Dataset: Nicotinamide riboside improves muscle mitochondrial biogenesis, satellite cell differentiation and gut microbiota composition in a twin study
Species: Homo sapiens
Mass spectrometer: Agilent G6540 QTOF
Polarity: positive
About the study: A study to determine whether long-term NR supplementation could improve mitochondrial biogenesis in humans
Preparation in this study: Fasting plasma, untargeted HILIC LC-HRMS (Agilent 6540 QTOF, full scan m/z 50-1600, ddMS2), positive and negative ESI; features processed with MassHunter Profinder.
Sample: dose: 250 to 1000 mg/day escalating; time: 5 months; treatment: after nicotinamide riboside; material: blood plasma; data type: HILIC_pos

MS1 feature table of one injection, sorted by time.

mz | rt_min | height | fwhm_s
334.137 | 5.42 | 6.1e2 | 12
240.095 | 5.42 | 5.4e2 | 4
165.112 | 5.42 | 4.8e2 | 14
413.082 | 5.43 | 1.2e3 | 7
367.141 | 5.43 | 6.3e2 | 11
336.311 | 5.43 | 5.1e2 | 9
244.079 | 5.43 | 4.8e2 | 10
359.125 | 5.44 | 2.0e3 | 12
140.068 | 5.44 | 1.7e3 | 21
82.945 | 5.44 | 5.5e2 | 18
216.921 | 5.44 | 5.3e2 | 8
171.185 | 5.44 | 5.3e2 | 10
163.060 | 5.44 | 4.5e2 | 14
376.307 | 5.45 | 7.6e2 | 5
209.135 | 5.45 | 7.2e2 | 3
199.103 | 5.45 | 6.3e2 | 12
289.072 | 5.45 | 4.7e2 | 9
330.096 | 5.45 | 4.3e2 | 7
193.143 | 5.45 | 4.1e2 | 4
193.141 | 5.46 | 8.9e2 | 7
223.152 | 5.46 | 7.5e2 | 6
457.156 | 5.46 | 7.4e2 | 4
425.364 | 5.46 | 5.2e2 | 5
172.107 | 5.46 | 4.7e2 | 8
413.265 | 5.47 | 1.9e3 | 19
359.123 | 5.47 | 1.7e3 | 8
152.072 | 5.47 | 8.3e2 | 6
559.515 | 5.47 | 6.2e2 | 6
474.185 | 5.47 | 4.8e2 | 7
394.163 | 5.47 | 4.6e2 | 15
206.059 | 5.47 | 4.1e2 | 4
195.074 | 5.48 | 1.3e3 | 3
412.086 | 5.48 | 5.2e2 | 10
531.226 | 5.48 | 4.7e2 | 2
226.191 | 5.48 | 4.3e2 | 8
243.287 | 5.49 | 5.7e2 | 3
390.102 | 5.49 | 5.5e2 | 5
210.160 | 5.49 | 4.6e2 | 6
212.146 | 5.50 | 9.7e2 | 26
362.328 | 5.50 | 5.1e2 | 13
283.174 | 5.50 | 4.2e2 | 7
388.353 | 5.50 | 3.8e2 | 9
391.102 | 5.51 | 1.6e3 | 11
407.075 | 5.51 | 7.6e2 | 8
161.128 | 5.51 | 4.0e2 | 4
315.085 | 5.51 | 3.8e2 | 7
413.084 | 5.52 | 1.4e3 | 4
220.031 | 5.52 | 1.3e3 | 11
79.990 | 5.52 | 7.9e2 | 5
114.065 | 5.52 | 5.0e2 | 15
156.113 | 5.52 | 4.7e2 | 26
360.124 | 5.52 | 4.0e2 | 4
926.445 | 5.53 | 2.1e3 | 5
180.087 | 5.53 | 1.8e3 | 13
904.465 | 5.53 | 1.8e3 | 9
221.026 | 5.53 | 1.5e3 | 12
251.185 | 5.53 | 8.5e2 | 26
256.175 | 5.53 | 5.9e2 | 34
502.199 | 5.53 | 5.2e2 | 12
358.307 | 5.53 | 5.0e2 | 3
429.049 | 5.53 | 4.4e2 | 6
432.119 | 5.53 | 4.3e2 | 12
407.331 | 5.53 | 4.0e2 | 9
161.093 | 5.54 | 1.9e3 | 3
183.075 | 5.54 | 9.1e2 | 3
212.175 | 5.54 | 5.3e2 | 18
686.436 | 5.54 | 5.0e2 | 18
391.343 | 5.54 | 3.9e2 | 5
145.076 | 5.55 | 4.5e2 | 16
316.321 | 5.55 | 4.2e2 | 20
615.483 | 5.55 | 4.0e2 | 16
151.096 | 5.56 | 2.3e3 | 73
173.129 | 5.56 | 1.9e3 | 3
409.369 | 5.56 | 4.1e2 | 5
143.082 | 5.57 | 2.0e3 | 3
239.148 | 5.57 | 1.3e3 | 12
295.001 | 5.59 | 2.0e3 | 3
148.004 | 5.59 | 1.5e3 | 3
272.232 | 5.59 | 7.3e2 | 6
210.160 | 5.59 | 6.7e2 | 10
128.080 | 5.59 | 5.8e2 | 4
58.065 | 5.59 | 5.1e2 | 6
281.197 | 5.59 | 4.6e2 | 4
336.316 | 5.59 | 4.6e2 | 4
231.083 | 5.59 | 4.5e2 | 13
316.982 | 5.60 | 1.8e3 | 3
441.996 | 5.60 | 1.6e3 | 2
584.471 | 5.60 | 7.2e2 | 38
485.278 | 5.60 | 5.2e2 | 9
969.550 | 5.61 | 1.8e3 | 4
383.395 | 5.61 | 5.4e2 | 7
436.335 | 5.61 | 4.8e2 | 12
399.234 | 5.62 | 2.0e3 | 2
150.112 | 5.62 | 8.2e2 | 46
339.157 | 5.62 | 7.1e2 | 2
305.960 | 5.62 | 7.0e2 | 4
664.461 | 5.62 | 4.1e2 | 4
497.424 | 5.62 | 4.1e2 | 11
187.058 | 5.63 | 9.5e2 | 6
196.127 | 5.63 | 4.8e2 | 8
382.378 | 5.64 | 1.4e3 | 7
350.324 | 5.64 | 1.2e3 | 3
80.948 | 5.64 | 6.3e2 | 2
707.488 | 5.64 | 5.2e2 | 12
322.281 | 5.64 | 3.9e2 | 5
173.079 | 5.65 | 1.0e3 | 5
237.170 | 5.65 | 9.0e2 | 12
274.086 | 5.65 | 7.8e2 | 2
571.455 | 5.65 | 4.6e2 | 6
541.447 | 5.65 | 4.0e2 | 7
199.129 | 5.66 | 2.1e3 | 4
942.462 | 5.66 | 8.4e2 | 2
685.430 | 5.66 | 5.5e2 | 3
59.060 | 5.66 | 4.5e2 | 12
158.963 | 5.67 | 2.2e3 | 4
90.977 | 5.67 | 1.7e3 | 3
294.939 | 5.67 | 1.6e3 | 3
362.925 | 5.67 | 1.4e3 | 2
430.912 | 5.67 | 1.3e3 | 2
105.042 | 5.67 | 1.1e3 | 5
225.130 | 5.67 | 1.0e3 | 12
163.116 | 5.67 | 8.5e2 | 4
360.322 | 5.67 | 7.6e2 | 4
217.106 | 5.67 | 7.1e2 | 5
361.018 | 5.67 | 6.0e2 | 4
125.031 | 5.67 | 5.2e2 | 2
181.168 | 5.67 | 4.0e2 | 3
144.063 | 5.68 | 1.3e3 | 4
250.179 | 5.68 | 1.1e3 | 9
406.327 | 5.68 | 9.2e2 | 2
658.505 | 5.68 | 9.0e2 | 5
216.922 | 5.68 | 8.8e2 | 2
227.171 | 5.68 | 5.9e2 | 7
155.082 | 5.68 | 5.8e2 | 7
284.909 | 5.68 | 3.9e2 | 6
90.055 | 5.69 | 1.6e3 | 2
134.966 | 5.69 | 8.1e2 | 7
243.288 | 5.69 | 7.5e2 | 8
309.227 | 5.69 | 6.4e2 | 6
189.123 | 5.69 | 6.0e2 | 4
133.981 | 5.69 | 4.4e2 | 6
213.124 | 5.70 | 1.4e3 | 7
56.049 | 5.70 | 1.4e3 | 6
226.160 | 5.70 | 8.1e2 | 23
785.431 | 5.70 | 6.9e2 | 2
266.222 | 5.70 | 6.5e2 | 6
138.057 | 5.70 | 5.6e2 | 3
276.194 | 5.70 | 4.8e2 | 9
168.123 | 5.71 | 9.9e2 | 30
203.103 | 5.71 | 8.3e2 | 12
378.323 | 5.71 | 6.0e2 | 6
160.097 | 5.71 | 5.5e2 | 13
784.528 | 5.72 | 1.0e3 | 5
350.328 | 5.72 | 9.9e2 | 10
123.054 | 5.72 | 7.1e2 | 4
312.325 | 5.72 | 5.1e2 | 14
214.127 | 5.72 | 3.9e2 | 2
145.985 | 5.72 | 3.8e2 | 18
203.064 | 5.73 | 5.1e2 | 9
281.195 | 5.74 | 6.0e2 | 7
317.056 | 5.74 | 5.6e2 | 9
628.499 | 5.74 | 5.3e2 | 7
513.418 | 5.74 | 4.8e2 | 21
452.738 | 5.75 | 1.8e3 | 12
157.132 | 5.75 | 7.4e2 | 10
211.144 | 5.75 | 5.2e2 | 6
391.342 | 5.75 | 4.4e2 | 12
452.394 | 5.76 | 1.4e3 | 81
272.232 | 5.76 | 5.1e2 | 14
664.890 | 5.77 | 9.3e2 | 2
209.138 | 5.77 | 7.9e2 | 13
926.448 | 5.77 | 6.4e2 | 10
114.066 | 5.78 | 1.5e3 | 3
307.111 | 5.78 | 1.1e3 | 2
227.174 | 5.78 | 1.1e3 | 12
176.041 | 5.78 | 9.3e2 | 2
794.519 | 5.78 | 8.4e2 | 2
87.055 | 5.78 | 7.5e2 | 2
115.050 | 5.78 | 7.2e2 | 2
411.719 | 5.78 | 4.7e2 | 5
380.336 | 5.79 | 1.1e3 | 11
237.171 | 5.79 | 5.4e2 | 9
685.361 | 5.79 | 4.8e2 | 3
383.400 | 5.80 | 6.5e2 | 8
248.213 | 5.80 | 5.7e2 | 13
90.935 | 5.80 | 5.6e2 | 5
322.285 | 5.80 | 5.0e2 | 16
363.309 | 5.80 | 4.9e2 | 3
597.335 | 5.81 | 9.9e2 | 4
619.316 | 5.81 | 5.6e2 | 3
377.325 | 5.82 | 5.2e2 | 21
282.145 | 5.84 | 8.6e2 | 2
196.125 | 5.84 | 5.0e2 | 15
183.114 | 5.84 | 4.2e2 | 6
538.534 | 5.84 | 4.1e2 | 5
213.196 | 5.84 | 4.1e2 | 5
570.831 | 5.85 | 1.9e3 | 3
453.240 | 5.85 | 1.2e3 | 12
56.049 | 5.85 | 8.2e2 | 7
138.059 | 5.85 | 8.2e2 | 4
752.501 | 5.85 | 7.2e2 | 3
116.071 | 5.85 | 6.3e2 | 27
134.019 | 5.85 | 5.0e2 | 2
427.390 | 5.86 | 1.1e3 | 2
180.087 | 5.86 | 1.1e3 | 4
537.535 | 5.86 | 7.1e2 | 31
295.211 | 5.86 | 6.5e2 | 26
142.097 | 5.86 | 6.0e2 | 12
428.386 | 5.86 | 6.0e2 | 5
114.055 | 5.86 | 6.0e2 | 8
134.967 | 5.86 | 5.4e2 | 6
111.090 | 5.86 | 4.4e2 | 9
125.985 | 5.86 | 4.3e2 | 8
281.197 | 5.86 | 4.1e2 | 13
337.149 | 5.87 | 1.5e3 | 3
211.105 | 5.87 | 9.2e2 | 3
308.295 | 5.87 | 7.6e2 | 29
311.314 | 5.87 | 5.7e2 | 25
208.132 | 5.87 | 5.1e2 | 13
644.492 | 5.87 | 4.7e2 | 25
195.186 | 5.88 | 7.9e2 | 2
123.054 | 5.88 | 6.2e2 | 5
1153.632 | 5.88 | 6.1e2 | 3
428.335 | 5.88 | 5.1e2 | 9
170.128 | 5.88 | 4.8e2 | 9
181.135 | 5.88 | 4.7e2 | 2
208.136 | 5.88 | 4.5e2 | 12
628.500 | 5.88 | 4.4e2 | 9
187.058 | 5.88 | 4.0e2 | 7
289.291 | 5.88 | 3.9e2 | 7
132.101 | 5.89 | 1.5e3 | 11
244.191 | 5.89 | 9.2e2 | 9
436.341 | 5.89 | 6.5e2 | 5
658.509 | 5.89 | 5.5e2 | 20
198.087 | 5.90 | 1.6e3 | 2
284.295 | 5.91 | 1.4e3 | 45
279.159 | 5.91 | 4.6e2 | 10
250.178 | 5.91 | 4.2e2 | 4
333.300 | 5.91 | 4.1e2 | 17
317.053 | 5.92 | 4.4e2 | 3
247.093 | 5.93 | 2.0e3 | 3
146.081 | 5.93 | 7.0e2 | 5
378.324 | 5.93 | 4.2e2 | 7
266.223 | 5.94 | 6.3e2 | 6
513.419 | 5.94 | 5.0e2 | 12
906.408 | 5.95 | 1.8e3 | 3
261.144 | 5.95 | 1.1e3 | 5
439.383 | 5.95 | 8.9e2 | 41
148.096 | 5.95 | 8.2e2 | 12
111.055 | 5.95 | 5.6e2 | 11
158.154 | 5.95 | 5.0e2 | 23
141.065 | 5.95 | 4.7e2 | 10
139.050 | 5.95 | 4.5e2 | 26
497.423 | 5.95 | 4.4e2 | 17
311.310 | 5.95 | 4.2e2 | 6
64.015 | 5.96 | 1.5e3 | 29
928.389 | 5.96 | 8.2e2 | 3
161.092 | 5.96 | 4.7e2 | 13
330.238 | 5.97 | 4.2e2 | 4
157.170 | 5.98 | 1.7e3 | 16
114.055 | 5.98 | 6.5e2 | 2
133.078 | 5.98 | 6.3e2 | 16
305.067 | 5.98 | 4.7e2 | 2
585.473 | 5.98 | 4.5e2 | 12
162.126 | 5.98 | 4.5e2 | 4
572.239 | 5.98 | 4.2e2 | 12
56.049 | 5.99 | 2.3e3 | 3
164.029 | 5.99 | 1.8e3 | 4
212.144 | 5.99 | 9.1e2 | 10
147.077 | 5.99 | 9.0e2 | 4
394.165 | 5.99 | 8.5e2 | 13
176.104 | 5.99 | 6.1e2 | 3
416.146 | 5.99 | 5.7e2 | 6
185.129 | 5.99 | 4.7e2 | 10
105.042 | 5.99 | 4.0e2 | 4
409.376 | 5.99 | 3.8e2 | 9
171.077 | 6.00 | 2.4e3 | 16
198.127 | 6.00 | 2.2e3 | 133
173.092 | 6.00 | 8.7e2 | 3
217.117 | 6.00 | 7.0e2 | 4
162.076 | 6.00 | 5.2e2 | 4
304.959 | 6.00 | 4.1e2 | 3
309.228 | 6.00 | 4.0e2 | 20
392.288 | 6.01 | 7.2e2 | 31
295.210 | 6.01 | 6.0e2 | 16
187.107 | 6.02 | 7.6e2 | 5
189.123 | 6.02 | 6.9e2 | 4
114.065 | 6.02 | 4.8e2 | 11
143.154 | 6.02 | 4.6e2 | 7
197.090 | 6.03 | 2.1e3 | 2
212.148 | 6.03 | 9.7e2 | 16
203.113 | 6.03 | 8.2e2 | 7
187.058 | 6.04 | 5.1e2 | 4
216.967 | 6.04 | 4.8e2 | 6
565.565 | 6.04 | 4.4e2 | 32
527.434 | 6.05 | 7.6e2 | 23
237.170 | 6.05 | 5.5e2 | 18
156.113 | 6.05 | 5.4e2 | 11
425.365 | 6.05 | 4.6e2 | 41
679.510 | 6.05 | 4.1e2 | 37
110.060 | 6.05 | 4.0e2 | 4
244.129 | 6.06 | 1.8e3 | 2
125.107 | 6.06 | 1.7e3 | 56
262.129 | 6.06 | 6.2e2 | 2
208.133 | 6.06 | 6.0e2 | 10
513.417 | 6.06 | 3.9e2 | 28
570.457 | 6.07 | 1.3e3 | 47
658.510 | 6.07 | 5.7e2 | 28
413.265 | 6.07 | 5.1e2 | 5
644.492 | 6.07 | 4.8e2 | 10
123.054 | 6.07 | 4.6e2 | 27
409.369 | 6.07 | 4.4e2 | 10
204.135 | 6.08 | 9.7e2 | 2
333.299 | 6.08 | 4.2e2 | 34
336.319 | 6.09 | 6.9e2 | 7
141.959 | 6.09 | 4.9e2 | 6
88.076 | 6.09 | 4.9e2 | 4
210.159 | 6.09 | 4.5e2 | 7
242.222 | 6.09 | 4.5e2 | 8
184.072 | 6.10 | 9.8e2 | 12
225.131 | 6.10 | 7.9e2 | 4
216.970 | 6.10 | 5.7e2 | 6
145.076 | 6.10 | 5.1e2 | 16
173.079 | 6.10 | 4.1e2 | 6
147.076 | 6.11 | 1.4e3 | 5
382.380 | 6.11 | 1.4e3 | 6
146.081 | 6.11 | 6.0e2 | 4
378.325 | 6.11 | 5.7e2 | 12
125.986 | 6.11 | 4.1e2 | 13
367.149 | 6.12 | 1.8e3 | 2
272.234 | 6.12 | 6.8e2 | 5
167.013 | 6.12 | 6.6e2 | 10
469.388 | 6.12 | 5.3e2 | 7
209.136 | 6.12 | 5.3e2 | 5
707.490 | 6.12 | 5.3e2 | 21
176.102 | 6.12 | 4.9e2 | 4
322.283 | 6.12 | 4.8e2 | 12
182.984 | 6.12 | 4.2e2 | 9
198.160 | 6.13 | 1.1e3 | 23
164.091 | 6.13 | 5.4e2 | 4
165.112 | 6.13 | 4.6e2 | 21
600.468 | 6.14 | 7.3e2 | 20
538.537 | 6.14 | 7.0e2 | 7
251.186 | 6.14 | 6.4e2 | 2
571.461 | 6.14 | 5.7e2 | 48
556.441 | 6.15 | 9.6e2 | 14
145.096 | 6.15 | 5.8e2 | 5
225.128 | 6.15 | 5.6e2 | 4
628.498 | 6.15 | 5.1e2 | 12
137.071 | 6.15 | 4.7e2 | 5
148.096 | 6.15 | 4.7e2 | 12
615.482 | 6.15 | 4.0e2 | 7
453.396 | 6.15 | 3.9e2 | 24
391.284 | 6.16 | 2.4e3 | 31
88.039 | 6.16 | 1.2e3 | 3
196.000 | 6.16 | 8.7e2 | 4
155.081 | 6.16 | 7.4e2 | 8
114.056 | 6.16 | 4.0e2 | 5
208.180 | 6.17 | 7.8e2 | 9
212.144 | 6.18 | 9.3e2 | 9
436.340 | 6.18 | 7.9e2 | 16
664.456 | 6.18 | 6.4e2 | 10
155.118 | 6.18 | 3.9e2 | 4
325.203 | 6.18 | 3.9e2 | 7
496.256 | 6.19 | 2.0e3 | 3
272.231 | 6.19 | 5.0e2 | 7
322.289 | 6.19 | 3.9e2 | 5
408.367 | 6.20 | 1.4e3 | 106
199.130 | 6.20 | 9.7e2 | 7
223.989 | 6.21 | 7.4e2 | 9
377.327 | 6.21 | 5.7e2 | 20
103.050 | 6.21 | 4.3e2 | 22
300.108 | 6.22 | 1.6e3 | 2
208.134 | 6.22 | 7.1e2 | 7
225.133 | 6.22 | 5.0e2 | 8
663.454 | 6.23 | 1.3e3 | 30
226.159 | 6.23 | 7.6e2 | 19
158.964 | 6.23 | 7.0e2 | 4
145.985 | 6.24 | 6.7e2 | 23
497.296 | 6.24 | 6.3e2 | 6
173.091 | 6.24 | 4.1e2 | 13
105.042 | 6.24 | 3.9e2 | 10
383.398 | 6.25 | 1.1e3 | 23
311.312 | 6.25 | 5.0e2 | 20
316.322 | 6.25 | 4.8e2 | 8
134.967 | 6.26 | 5.6e2 | 8
162.076 | 6.27 | 1.2e3 | 3
336.321 | 6.28 | 5.7e2 | 20
497.423 | 6.28 | 4.7e2 | 12
285.298 | 6.28 | 4.6e2 | 12
149.022 | 6.28 | 4.4e2 | 11
931.443 | 6.29 | 8.9e2 | 3
381.077 | 6.29 | 4.3e2 | 3
541.452 | 6.29 | 4.0e2 | 11
492.126 | 6.30 | 2.1e3 | 2
920.463 | 6.30 | 7.2e2 | 4
546.021 | 6.30 | 5.8e2 | 4
196.145 | 6.30 | 5.2e2 | 6
102.055 | 6.30 | 4.1e2 | 4
242.222 | 6.30 | 4.0e2 | 7
